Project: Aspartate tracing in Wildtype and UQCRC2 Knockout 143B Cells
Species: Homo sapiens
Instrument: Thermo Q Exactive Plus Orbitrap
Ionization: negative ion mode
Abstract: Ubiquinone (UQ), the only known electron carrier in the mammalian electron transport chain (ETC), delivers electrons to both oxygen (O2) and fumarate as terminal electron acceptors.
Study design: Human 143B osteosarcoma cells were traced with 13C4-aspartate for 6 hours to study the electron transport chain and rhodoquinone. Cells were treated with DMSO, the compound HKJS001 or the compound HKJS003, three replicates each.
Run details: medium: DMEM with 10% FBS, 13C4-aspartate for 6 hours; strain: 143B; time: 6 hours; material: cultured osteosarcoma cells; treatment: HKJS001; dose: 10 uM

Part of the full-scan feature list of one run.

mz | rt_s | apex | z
97.064 | 369 | 2.7e4 | -
208.019 | 369 | 2.4e4 | -
149.055 | 369 | 2.3e4 | -
315.081 | 370 | 6.0e4 | -
203.066 | 370 | 5.8e4 | -
114.935 | 370 | 4.2e4 | -
195.138 | 370 | 3.6e4 | -
335.089 | 370 | 3.2e4 | -
167.053 | 370 | 2.6e4 | -
72.008 | 370 | 2.5e4 | -
154.946 | 372 | 1.8e5 | -
256.093 | 372 | 1.6e5 | -
137.034 | 372 | 9.3e4 | -
104.034 | 372 | 7.5e4 | -
168.026 | 372 | 7.1e4 | -
157.115 | 372 | 6.8e4 | -
357.133 | 372 | 4.7e4 | 1
108.020 | 372 | 4.3e4 | -
156.110 | 372 | 3.5e4 | -
115.002 | 372 | 2.7e4 | -
152.034 | 372 | 2.5e4 | -
126.018 | 373 | 3.8e4 | -
245.971 | 373 | 2.7e4 | -
178.902 | 373 | 2.4e4 | -
180.957 | 375 | 3.7e4 | -
119.034 | 375 | 3.5e4 | -
293.114 | 375 | 2.5e4 | -
215.092 | 375 | 2.3e4 | -
177.091 | 375 | 2.3e4 | -
189.039 | 376 | 4.7e4 | -
286.013 | 376 | 3.2e4 | -
274.104 | 376 | 3.1e4 | -
88.003 | 376 | 2.9e4 | -
169.133 | 376 | 2.6e4 | -
181.122 | 376 | 2.6e4 | -
91.930 | 376 | 2.3e4 | -
162.958 | 377 | 3.7e4 | -
197.081 | 377 | 2.5e4 | -
157.129 | 379 | 7.2e4 | -
118.040 | 379 | 5.4e4 | -
105.044 | 379 | 3.7e4 | -
134.035 | 379 | 3.6e4 | -
168.910 | 379 | 3.3e4 | -
150.066 | 379 | 3.2e4 | -
105.018 | 379 | 2.3e4 | -
146.081 | 380 | 4.4e4 | -
268.071 | 380 | 4.0e4 | -
134.959 | 380 | 2.8e4 | -
186.157 | 380 | 2.6e4 | -
195.905 | 382 | 5.5e4 | -
124.990 | 382 | 4.9e4 | -
77.968 | 382 | 4.8e4 | -
312.011 | 382 | 3.2e4 | -
164.107 | 382 | 2.5e4 | -
139.006 | 383 | 9.2e4 | -
126.904 | 383 | 8.6e4 | -
237.871 | 383 | 4.8e4 | -
238.869 | 383 | 4.5e4 | -
272.018 | 383 | 3.9e4 | -
139.039 | 383 | 2.8e4 | -
183.065 | 383 | 2.7e4 | -
355.097 | 384 | 5.4e4 | 1
101.023 | 385 | 2.1e5 | -
243.062 | 385 | 1.2e5 | -
180.032 | 385 | 7.0e4 | -
234.872 | 385 | 4.4e4 | -
156.064 | 385 | 3.0e4 | -
84.950 | 385 | 2.4e4 | -
233.077 | 385 | 4.4e4 | -
145.050 | 386 | 9.2e4 | -
167.034 | 386 | 7.6e4 | -
194.939 | 386 | 5.0e4 | -
174.954 | 386 | 4.8e4 | -
83.049 | 386 | 3.6e4 | -
153.029 | 386 | 3.3e4 | -
99.080 | 386 | 3.3e4 | -
93.030 | 386 | 2.8e4 | -
156.943 | 386 | 2.8e4 | -
97.064 | 386 | 2.7e4 | -
198.077 | 386 | 2.6e4 | -
128.070 | 386 | 2.5e4 | -
113.034 | 388 | 2.1e5 | -
105.044 | 388 | 5.0e4 | -
122.035 | 388 | 3.5e4 | -
82.040 | 388 | 2.9e4 | -
124.050 | 388 | 2.7e4 | -
125.899 | 389 | 5.6e4 | -
117.048 | 389 | 4.6e4 | -
192.032 | 389 | 3.9e4 | -
161.038 | 389 | 3.8e4 | -
153.054 | 389 | 2.6e4 | -
134.972 | 389 | 2.6e4 | -
157.024 | 391 | 2.3e5 | -
117.074 | 391 | 2.0e5 | -
162.959 | 391 | 4.3e4 | -
149.060 | 391 | 3.9e4 | -
153.991 | 391 | 3.0e4 | -
309.174 | 391 | 2.8e4 | -
215.055 | 391 | 2.5e4 | -
363.105 | 391 | 2.4e4 | -
